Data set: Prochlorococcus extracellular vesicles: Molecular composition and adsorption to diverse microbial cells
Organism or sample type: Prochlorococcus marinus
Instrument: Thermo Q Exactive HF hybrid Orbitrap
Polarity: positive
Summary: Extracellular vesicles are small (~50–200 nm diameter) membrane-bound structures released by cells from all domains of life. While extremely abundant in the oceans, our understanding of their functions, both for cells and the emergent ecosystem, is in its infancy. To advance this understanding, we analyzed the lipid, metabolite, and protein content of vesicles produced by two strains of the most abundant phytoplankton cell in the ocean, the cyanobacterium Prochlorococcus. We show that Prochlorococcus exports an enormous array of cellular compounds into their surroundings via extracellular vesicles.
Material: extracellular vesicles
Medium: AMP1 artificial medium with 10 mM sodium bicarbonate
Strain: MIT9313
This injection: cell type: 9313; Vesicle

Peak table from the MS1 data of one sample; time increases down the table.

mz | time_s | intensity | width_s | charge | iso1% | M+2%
555.857 | 783 | 4.5e4 | 6 | - | - | -
597.827 | 784 | 1.2e5 | 8 | - | - | -
515.840 | 784 | 9.2e4 | 8 | - | - | -
297.916 | 784 | 8.7e4 | 11 | - | - | -
540.876 | 784 | 7.8e4 | 6 | - | - | -
439.883 | 784 | 7.1e4 | 9 | - | - | -
285.029 | 784 | 5.8e4 | 17 | - | - | -
222.012 | 784 | 5.5e4 | 77 | - | - | -
360.950 | 784 | 5.1e4 | 8 | - | - | -
619.808 | 784 | 4.8e4 | 4 | - | - | -
556.854 | 784 | 4.8e4 | 5 | - | - | -
613.804 | 784 | 4.5e4 | 7 | - | - | -
244.000 | 784 | 4.5e4 | 15 | - | - | -
183.143 | 784 | 3.7e4 | 12 | - | - | -
377.960 | 785 | 1.3e5 | 12 | - | - | -
558.810 | 785 | 8.5e4 | 27 | - | - | -
774.733 | 785 | 6.9e4 | 10 | - | - | -
578.794 | 785 | 6.3e4 | 9 | - | - | -
496.833 | 785 | 4.5e4 | 7 | - | - | -
796.713 | 785 | 4.4e4 | 9 | - | - | -
480.830 | 785 | 4.2e4 | 15 | - | - | -
324.963 | 785 | 3.9e4 | 9 | - | - | -
139.050 | 785 | 3.8e4 | 13 | - | - | -
399.890 | 786 | 1.5e5 | 166 | - | - | -
654.787 | 786 | 8.5e4 | 19 | - | - | -
475.937 | 786 | 7.9e4 | 14 | - | - | -
572.789 | 786 | 7.7e4 | 16 | - | - | -
599.825 | 786 | 5.4e4 | 5 | - | - | -
768.736 | 786 | 5.1e4 | 19 | - | - | -
342.961 | 786 | 4.8e4 | 19 | - | - | -
698.749 | 786 | 4.5e4 | 8 | - | - | -
692.743 | 786 | 4.3e4 | 5 | - | - | -
790.710 | 786 | 4.1e4 | 8 | - | - | -
415.211 | 786 | 4.0e4 | 121 | - | - | -
776.726 | 786 | 4.0e4 | 6 | - | - | -
210.112 | 786 | 3.6e4 | 9 | - | - | -
143.120 | 787 | 5.4e4 | 182 | - | - | -
474.824 | 787 | 4.4e4 | 9 | - | - | -
696.746 | 787 | 4.3e4 | 5 | - | - | -
190.107 | 788 | 1.6e5 | 239 | - | - | -
676.771 | 788 | 1.0e5 | 14 | - | - | -
458.850 | 789 | 2.0e5 | 34 | - | - | -
164.930 | 789 | 7.7e4 | 68 | - | - | -
519.836 | 789 | 5.3e4 | 24 | - | - | -
150.112 | 789 | 4.0e4 | 36 | - | - | -
228.069 | 789 | 4.0e4 | 41 | - | - | -
236.128 | 789 | 3.7e4 | 15 | - | - | -
208.133 | 790 | 5.6e4 | 115 | - | - | -
355.934 | 790 | 4.4e4 | 26 | - | - | -
130.065 | 790 | 3.6e4 | 14 | - | - | -
380.858 | 790 | 3.6e4 | 10 | - | - | -
126.091 | 791 | 4.1e4 | 39 | - | - | -
478.822 | 792 | 6.2e4 | 39 | - | - | -
272.970 | 792 | 4.2e4 | 32 | - | - | -
313.996 | 793 | 6.4e4 | 32 | - | - | -
184.996 | 793 | 4.4e4 | 100 | - | - | -
92.037 | 793 | 4.2e4 | 43 | - | - | -
114.055 | 793 | 3.6e4 | 16 | - | - | -
112.062 | 794 | 5.2e4 | 27 | - | - | -
101.035 | 794 | 4.3e4 | 37 | - | - | -
172.153 | 794 | 3.7e4 | 8 | - | - | -
216.085 | 795 | 4.0e4 | 29 | - | - | -
144.081 | 795 | 4.0e4 | 14 | - | - | -
199.119 | 795 | 3.6e4 | 13 | - | - | -
353.936 | 796 | 9.2e4 | 70 | - | - | -
555.818 | 796 | 4.6e4 | 18 | - | - | -
100.040 | 796 | 3.6e4 | 10 | - | - | -
219.187 | 797 | 1.2e5 | 107 | - | - | -
225.196 | 798 | 4.7e4 | 189 | - | - | -
220.169 | 798 | 3.9e4 | 15 | - | - | -
270.279 | 799 | 2.3e5 | 639 | - | - | -
576.786 | 799 | 5.4e4 | 15 | - | - | -
513.844 | 799 | 4.8e4 | 84 | - | - | -
654.775 | 799 | 4.7e4 | 10 | - | - | -
296.046 | 799 | 3.9e4 | 29 | - | - | -
266.007 | 799 | 3.8e4 | 47 | - | - | -
187.098 | 799 | 3.7e4 | 44 | - | - | -
160.133 | 801 | 5.0e4 | 445 | - | - | -
349.978 | 801 | 3.8e4 | 11 | - | - | -
190.957 | 801 | 3.7e4 | 16 | - | - | -
228.207 | 802 | 4.5e4 | 64 | - | - | -
183.975 | 803 | 1.4e5 | 203 | - | - | -
143.154 | 803 | 4.7e4 | 70 | - | - | -
93.022 | 803 | 4.1e4 | 31 | - | - | -
527.995 | 804 | 5.2e4 | 49 | - | - | -
88.087 | 805 | 1.6e5 | 40 | - | - | -
621.784 | 805 | 3.6e4 | 28 | - | - | -
142.086 | 806 | 3.7e4 | 12 | - | - | -
195.088 | 806 | 3.5e4 | 25 | - | - | -
433.887 | 807 | 2.8e5 | 99 | - | - | -
497.867 | 807 | 1.9e5 | 160 | - | - | -
353.921 | 807 | 1.5e5 | 107 | - | - | -
656.765 | 807 | 1.4e5 | 81 | - | - | -
460.824 | 807 | 1.0e5 | 56 | - | - | -
558.788 | 807 | 8.9e4 | 82 | - | - | -
223.977 | 807 | 8.3e4 | 111 | - | - | -
473.958 | 807 | 6.8e4 | 77 | - | - | -
396.861 | 807 | 5.9e4 | 79 | - | - | -
271.282 | 807 | 5.2e4 | 165 | - | - | -
531.864 | 807 | 4.3e4 | 96 | - | - | -
